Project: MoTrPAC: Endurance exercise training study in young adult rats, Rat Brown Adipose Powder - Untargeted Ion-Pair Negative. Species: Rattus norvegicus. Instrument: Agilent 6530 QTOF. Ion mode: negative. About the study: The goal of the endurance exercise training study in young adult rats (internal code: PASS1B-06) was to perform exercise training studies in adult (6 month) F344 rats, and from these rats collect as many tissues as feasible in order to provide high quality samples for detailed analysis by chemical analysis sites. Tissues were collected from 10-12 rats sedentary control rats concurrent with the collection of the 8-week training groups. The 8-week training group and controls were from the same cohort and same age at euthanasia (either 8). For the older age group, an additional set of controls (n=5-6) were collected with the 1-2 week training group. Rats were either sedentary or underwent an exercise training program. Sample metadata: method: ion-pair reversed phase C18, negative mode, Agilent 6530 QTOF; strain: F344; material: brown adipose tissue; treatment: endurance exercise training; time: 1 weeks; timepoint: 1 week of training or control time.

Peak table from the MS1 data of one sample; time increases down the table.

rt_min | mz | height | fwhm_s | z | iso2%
15.99 | 610.407 | 2.5e3 | 6 | - | -
16.00 | 1190.721 | 7.4e3 | 6 | 1 | 21
16.00 | 749.358 | 5.0e3 | 8 | 1 | -
16.00 | 558.332 | 4.9e3 | 7 | 1 | 36
16.00 | 1187.743 | 4.7e3 | 4 | 1 | 25
16.00 | 752.333 | 4.6e3 | 10 | 1 | 15
16.00 | 746.385 | 4.0e3 | 6 | 1 | -
16.00 | 834.533 | 3.9e3 | 13 | - | -
16.00 | 820.518 | 2.1e3 | 14 | - | -
16.02 | 349.242 | 8.2e3 | 5 | 1 | -
16.02 | 355.264 | 7.9e3 | 5 | 1 | 9
16.04 | 848.548 | 2.3e3 | 17 | - | -
16.05 | 506.325 | 7.1e3 | 5 | 1 | -
16.05 | 434.170 | 2.0e3 | 7 | - | -
16.07 | 437.144 | 5.9e3 | 8 | - | -
16.07 | 618.432 | 3.5e3 | 6 | 1 | -
16.07 | 1056.820 | 3.3e3 | 5 | 1 | -
16.07 | 811.677 | 3.3e3 | 5 | 1 | -
16.07 | 945.577 | 3.1e3 | 5 | 1 | -
16.09 | 422.214 | 1.1e4 | 7 | 1 | -
16.09 | 419.241 | 9.8e3 | 7 | 1 | -
16.09 | 615.458 | 8.0e3 | 5 | 1 | -
16.09 | 425.188 | 4.0e3 | 7 | - | -
16.09 | 948.552 | 2.5e3 | 5 | 1 | -
16.10 | 611.368 | 9.4e3 | 7 | - | -
16.10 | 608.393 | 5.5e3 | 6 | 1 | -
16.10 | 549.344 | 2.8e3 | 6 | 1 | -
16.10 | 439.141 | 2.5e3 | 6 | - | -
16.10 | 504.218 | 2.2e3 | 8 | - | -
16.14 | 1180.195 | 9.9e3 | 15 | 1 | 16
16.14 | 1051.517 | 2.0e3 | 18 | 1 | -
16.15 | 537.488 | 8.4e3 | 5 | 1 | 9
16.15 | 559.470 | 4.8e3 | 5 | - | -
16.17 | 732.452 | 2.6e3 | 6 | 1 | -
16.19 | 416.242 | 1.0e4 | 6 | 1 | -
16.19 | 413.267 | 7.4e3 | 6 | 1 | -
16.19 | 854.627 | 5.6e3 | 6 | 1 | 20
16.19 | 889.590 | 4.1e3 | 7 | 1 | -
16.19 | 613.525 | 2.3e3 | 5 | 1 | -
16.19 | 498.246 | 2.1e3 | 4 | - | -
16.20 | 445.255 | 8.7e3 | 7 | 1 | -
16.20 | 463.160 | 7.7e3 | 7 | 1 | 41
16.20 | 451.204 | 7.5e3 | 7 | 1 | -
16.20 | 667.490 | 7.1e3 | 6 | 1 | -
16.20 | 670.463 | 6.6e3 | 6 | 1 | -
16.20 | 889.724 | 4.4e3 | 5 | 1 | -
16.20 | 886.611 | 3.5e3 | 5 | - | -
16.20 | 533.206 | 2.4e3 | 6 | - | -
16.20 | 530.232 | 2.4e3 | 7 | - | -
16.22 | 611.544 | 4.0e3 | 7 | 1 | -
16.22 | 771.480 | 3.1e3 | 10 | 1 | -
16.25 | 600.371 | 5.4e3 | 6 | - | -
16.27 | 596.393 | 5.9e3 | 6 | - | -
16.29 | 634.270 | 1.1e4 | 7 | 1 | 7
16.29 | 719.247 | 9.8e3 | 5 | 1 | -
16.29 | 804.225 | 7.4e3 | 7 | 1 | -
16.29 | 889.202 | 6.4e3 | 5 | 1 | -
16.29 | 974.180 | 5.9e3 | 7 | 1 | -
16.29 | 546.316 | 3.6e3 | 5 | - | -
16.29 | 1059.158 | 3.6e3 | 5 | 1 | -
16.29 | 1144.136 | 3.1e3 | 6 | 1 | -
16.29 | 987.678 | 2.0e3 | 7 | 1 | -
16.32 | 373.296 | 4.5e3 | 5 | 1 | -
16.34 | 566.380 | 2.5e3 | 8 | - | -
16.35 | 569.357 | 4.5e3 | 8 | - | -
16.35 | 418.299 | 2.6e3 | 6 | - | -
16.37 | 996.742 | 1.0e4 | 79 | - | -
16.39 | 492.320 | 3.8e3 | 10 | - | -
16.39 | 708.328 | 3.6e3 | 5 | 1 | -
16.39 | 390.312 | 3.2e3 | 48 | - | -
16.39 | 391.292 | 2.5e3 | 7 | - | -
16.40 | 445.368 | 7.9e3 | 6 | 1 | -
16.42 | 389.267 | 4.6e3 | 6 | - | -
16.42 | 443.249 | 4.3e3 | 5 | 1 | -
16.42 | 444.316 | 3.7e3 | 6 | - | -
16.42 | 604.365 | 3.5e3 | 5 | - | -
16.42 | 769.322 | 2.3e3 | 8 | 1 | -
16.44 | 596.393 | 8.1e3 | 8 | 1 | 16
16.44 | 392.242 | 5.2e3 | 5 | 1 | -
16.44 | 386.327 | 4.1e3 | 6 | 1 | -
16.44 | 684.345 | 4.0e3 | 8 | 1 | -
16.44 | 939.280 | 2.3e3 | 7 | 1 | -
16.45 | 1081.719 | 9.2e3 | 81 | 1 | 12
16.45 | 1166.696 | 7.7e3 | 50 | - | -
16.45 | 467.288 | 3.5e3 | 6 | - | -
16.45 | 399.320 | 3.1e3 | 8 | - | -
16.45 | 854.301 | 2.9e3 | 7 | 1 | -
16.45 | 1024.255 | 2.2e3 | 7 | 1 | -
16.47 | 861.503 | 2.7e3 | 5 | 1 | -
16.49 | 357.280 | 3.1e3 | 9 | 1 | -
16.50 | 852.542 | 4.5e3 | 28 | 1 | 24
16.50 | 466.330 | 3.3e3 | 7 | 1 | -
16.52 | 351.252 | 3.8e3 | 7 | - | -
16.54 | 354.226 | 3.3e3 | 6 | - | -
16.57 | 980.434 | 3.8e3 | 7 | 1 | 27
16.57 | 772.513 | 3.2e3 | 14 | 1 | 24
16.57 | 748.486 | 3.0e3 | 10 | 1 | -
16.57 | 494.327 | 2.7e3 | 7 | 1 | -
16.59 | 445.368 | 4.1e3 | 6 | 1 | -
16.60 | 851.540 | 1.1e4 | 30 | - | -
16.60 | 571.372 | 3.6e3 | 10 | 1 | -
16.60 | 459.329 | 3.1e3 | 7 | - | -
16.60 | 877.557 | 3.0e3 | 32 | 1 | -
16.60 | 568.397 | 2.4e3 | 6 | 1 | -
16.64 | 572.312 | 3.0e3 | 7 | 1 | 23
16.65 | 295.264 | 1.0e4 | 6 | 1 | -
16.75 | 495.302 | 2.1e3 | 15 | - | -
16.77 | 544.280 | 5.0e3 | 47 | - | -
16.79 | 415.324 | 2.8e3 | 7 | - | -
16.80 | 333.280 | 6.8e3 | 6 | 1 | -
16.82 | 806.292 | 5.2e3 | 6 | 1 | -
16.82 | 1146.200 | 2.5e3 | 6 | 1 | -
16.82 | 1061.224 | 2.2e3 | 6 | - | -
16.84 | 636.337 | 9.3e3 | 6 | 1 | -
16.84 | 721.314 | 5.9e3 | 6 | 1 | -
16.84 | 891.270 | 3.2e3 | 6 | 1 | -
16.84 | 976.246 | 3.1e3 | 6 | 1 | -
16.85 | 580.381 | 5.0e3 | 9 | 1 | -
16.85 | 602.363 | 2.4e3 | 10 | - | -
16.89 | 369.300 | 2.2e3 | 9 | - | -
16.92 | 613.383 | 9.0e3 | 7 | - | -
16.92 | 577.375 | 5.4e3 | 7 | 1 | -
16.92 | 484.276 | 4.3e3 | 9 | 1 | -
16.94 | 640.371 | 8.2e3 | 7 | 1 | -
16.94 | 610.409 | 3.8e3 | 8 | 1 | -
16.94 | 606.397 | 2.2e3 | 7 | 1 | -
16.94 | 698.360 | 2.1e3 | 6 | - | -
17.02 | 923.507 | 9.0e3 | 7 | 1 | 20
17.02 | 359.296 | 3.0e3 | 5 | 1 | -
17.04 | 463.290 | 7.2e3 | 6 | 1 | 14
17.04 | 465.176 | 6.7e3 | 9 | 1 | 51
17.04 | 613.559 | 5.4e3 | 8 | 1 | -
17.04 | 1029.876 | 3.6e3 | 9 | 1 | 54
17.04 | 535.223 | 2.9e3 | 7 | - | -
17.04 | 945.492 | 2.7e3 | 6 | - | -
17.05 | 447.271 | 9.0e3 | 8 | 1 | -
17.05 | 671.522 | 8.8e3 | 6 | 1 | -
17.05 | 453.220 | 6.5e3 | 8 | 1 | -
17.05 | 674.495 | 5.0e3 | 6 | 1 | -
17.05 | 983.815 | 3.5e3 | 7 | 1 | -
17.05 | 895.771 | 3.3e3 | 6 | 1 | 28
17.05 | 529.274 | 2.2e3 | 6 | - | -
17.07 | 1011.860 | 3.8e3 | 13 | 1 | 51
17.07 | 532.248 | 2.9e3 | 8 | 1 | -
17.10 | 494.330 | 2.5e3 | 28 | - | -
17.12 | 593.551 | 4.8e3 | 5 | 1 | -
17.12 | 615.535 | 3.6e3 | 6 | 1 | -
17.12 | 564.345 | 2.8e3 | 6 | 1 | -
17.14 | 572.313 | 3.3e3 | 8 | 1 | -
17.15 | 605.407 | 2.6e3 | 8 | - | -
17.15 | 476.263 | 2.5e3 | 4 | - | -
17.15 | 641.553 | 2.2e3 | 5 | - | -
17.17 | 977.912 | 6.4e3 | 7 | 1 | 45
17.17 | 668.402 | 4.4e3 | 7 | - | -
17.17 | 545.282 | 2.1e3 | 26 | - | -
17.19 | 847.526 | 8.8e3 | 53 | - | -
17.20 | 383.317 | 2.1e3 | 7 | - | -
17.22 | 887.579 | 2.3e3 | 27 | - | -
17.24 | 409.311 | 8.6e3 | 6 | 1 | -
17.24 | 580.366 | 2.1e3 | 7 | - | -
17.25 | 945.490 | 6.5e3 | 7 | 1 | -
17.25 | 492.344 | 2.6e3 | 8 | - | -
17.25 | 1115.445 | 2.2e3 | 7 | 1 | -
17.27 | 729.596 | 6.0e3 | 25 | - | -
17.27 | 1030.466 | 3.3e3 | 6 | 1 | -
17.29 | 446.330 | 6.4e3 | 6 | 1 | -
17.30 | 956.637 | 6.0e3 | 45 | - | -
17.30 | 684.397 | 4.5e3 | 7 | 1 | -
17.30 | 621.401 | 3.6e3 | 6 | 1 | -
17.34 | 767.559 | 4.7e3 | 64 | - | -
17.34 | 402.298 | 3.0e3 | 28 | - | -
17.34 | 477.307 | 2.9e3 | 6 | - | -
17.35 | 935.515 | 9.0e3 | 64 | - | -
17.35 | 472.347 | 7.6e3 | 7 | 1 | -
17.37 | 747.568 | 2.3e3 | 50 | - | -
17.38 | 401.328 | 2.3e3 | 6 | - | -
17.40 | 904.531 | 3.3e3 | 50 | - | -
17.40 | 933.503 | 2.7e3 | 51 | - | -
17.42 | 884.617 | 8.4e3 | 35 | - | -
17.42 | 297.280 | 8.2e3 | 7 | 1 | -
17.42 | 778.506 | 2.0e3 | 15 | - | -
17.43 | 865.599 | 7.8e3 | 25 | - | -
17.43 | 876.593 | 2.4e3 | 7 | - | -
17.45 | 736.524 | 5.7e3 | 56 | - | -
17.45 | 835.543 | 5.6e3 | 10 | - | -
17.45 | 746.614 | 2.9e3 | 33 | - | -
17.47 | 651.594 | 7.4e3 | 26 | - | -
17.47 | 866.596 | 7.1e3 | 22 | - | -
17.47 | 820.555 | 6.1e3 | 53 | - | -
17.47 | 842.575 | 2.1e3 | 22 | - | -
17.48 | 822.612 | 1.1e4 | 29 | - | -
